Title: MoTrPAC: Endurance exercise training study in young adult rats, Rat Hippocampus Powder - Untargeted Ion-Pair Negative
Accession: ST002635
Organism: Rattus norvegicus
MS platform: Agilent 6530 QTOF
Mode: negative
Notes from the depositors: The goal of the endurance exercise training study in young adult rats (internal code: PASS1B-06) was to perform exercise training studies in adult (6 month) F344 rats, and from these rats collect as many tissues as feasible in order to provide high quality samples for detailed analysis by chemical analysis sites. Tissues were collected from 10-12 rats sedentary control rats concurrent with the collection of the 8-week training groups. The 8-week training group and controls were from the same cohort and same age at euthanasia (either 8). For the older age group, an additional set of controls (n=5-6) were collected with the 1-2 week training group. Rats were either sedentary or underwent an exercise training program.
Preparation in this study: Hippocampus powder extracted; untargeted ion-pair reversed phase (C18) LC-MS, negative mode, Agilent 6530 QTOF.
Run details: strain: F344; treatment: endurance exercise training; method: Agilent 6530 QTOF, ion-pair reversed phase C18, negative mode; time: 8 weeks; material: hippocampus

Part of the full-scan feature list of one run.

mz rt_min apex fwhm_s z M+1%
800.356 15.32 1.2e3 9 - -
1128.681 15.32 1.2e3 4 - -
1134.654 15.33 4.3e3 6 1 69
227.202 15.33 3.7e3 6 - -
540.334 15.33 3.4e3 5 1 33
605.477 15.33 2.4e3 4 - -
309.204 15.33 1.7e3 5 - -
806.499 15.33 1.4e3 9 1 82
143.992 15.35 3.3e3 16 - -
624.315 15.35 2.0e3 5 1 45
608.356 15.35 1.4e3 10 - -
728.593 15.35 1.4e3 31 - -
351.221 15.35 1.2e3 7 - -
1067.186 15.37 4.6e3 9 1 37
1045.665 15.37 3.9e3 12 1 63
1152.163 15.37 3.6e3 10 1 40
484.363 15.37 3.0e3 7 1 43
1152.626 15.37 2.0e3 7 1 86
569.341 15.37 2.0e3 8 - -
699.385 15.37 1.8e3 7 - -
487.339 15.37 1.7e3 7 - -
594.339 15.37 1.6e3 7 - -
982.671 15.37 1.3e3 10 1 67
485.281 15.37 1.1e3 5 - -
928.482 15.37 1.1e3 18 - -
714.400 15.37 1.1e3 10 - -
1052.334 15.38 2.4e3 8 1 54
742.271 15.38 1.7e3 9 - -
710.423 15.38 1.3e3 5 - -
912.226 15.38 1.2e3 5 - -
205.084 15.38 1.1e3 6 - -
974.628 15.40 2.8e3 6 1 47
818.204 15.40 2.5e3 7 - -
1058.604 15.40 2.3e3 6 - -
506.289 15.40 1.6e3 7 - -
827.249 15.40 1.5e3 8 - -
713.399 15.40 1.4e3 7 - -
966.637 15.40 1.2e3 5 - -
560.299 15.42 4.9e3 6 - -
648.249 15.42 4.3e3 6 1 25
733.226 15.42 2.9e3 6 1 27
421.239 15.42 2.8e3 5 - -
903.181 15.42 1.6e3 6 1 43
1071.681 15.42 1.5e3 5 1 63
680.414 15.42 1.3e3 10 - -
729.385 15.43 3.6e3 6 1 48
747.343 15.43 3.0e3 5 - -
1101.711 15.43 2.2e3 5 1 65
1084.623 15.43 2.2e3 5 1 57
744.369 15.43 2.1e3 7 1 41
506.323 15.43 2.0e3 8 - -
1049.500 15.43 1.4e3 7 - -
835.294 15.43 1.3e3 7 - -
1169.599 15.43 1.2e3 4 1 82
988.160 15.43 1.2e3 8 - -
694.359 15.43 1.2e3 9 - -
253.217 15.45 4.4e3 8 - -
1178.178 15.45 4.1e3 8 1 37
774.565 15.45 3.1e3 5 - -
613.288 15.45 2.6e3 8 - -
435.252 15.45 2.2e3 6 - -
338.196 15.45 2.0e3 10 - -
750.319 15.45 2.0e3 8 - -
395.248 15.45 1.7e3 8 - -
696.378 15.45 1.5e3 5 - -
715.366 15.45 1.4e3 7 - -
832.319 15.45 1.3e3 8 - -
494.330 15.45 1.3e3 12 - -
776.576 15.45 1.1e3 10 - -
633.353 15.47 3.7e3 7 - -
511.304 15.47 3.7e3 6 - -
335.221 15.47 2.6e3 7 - -
497.189 15.48 3.6e3 5 - -
933.558 15.48 2.6e3 4 1 66
512.307 15.48 2.5e3 4 - -
762.433 15.48 2.1e3 7 - -
907.540 15.48 1.5e3 6 - -
821.436 15.48 1.5e3 5 1 81
930.580 15.48 1.3e3 6 - -
603.437 15.48 1.3e3 5 - -
1018.533 15.48 1.2e3 4 - -
573.243 15.48 1.1e3 4 - -
509.147 15.48 1.1e3 4 - -
494.214 15.50 5.0e3 6 1 33
491.240 15.50 4.9e3 5 1 29
681.372 15.50 4.0e3 6 1 37
544.282 15.50 2.2e3 13 - -
678.397 15.50 2.1e3 12 1 49
984.151 15.50 2.0e3 5 - -
576.218 15.50 1.6e3 4 - -
491.324 15.50 1.3e3 22 - -
579.192 15.50 1.2e3 4 - -
582.168 15.50 1.2e3 4 - -
681.322 15.52 3.5e3 4 - -
725.325 15.52 2.6e3 6 - -
1024.208 15.52 2.5e3 5 - -
483.300 15.52 1.2e3 4 - -
630.302 15.52 1.2e3 4 - -
854.254 15.53 4.8e3 5 1 30
939.233 15.53 3.1e3 5 1 34
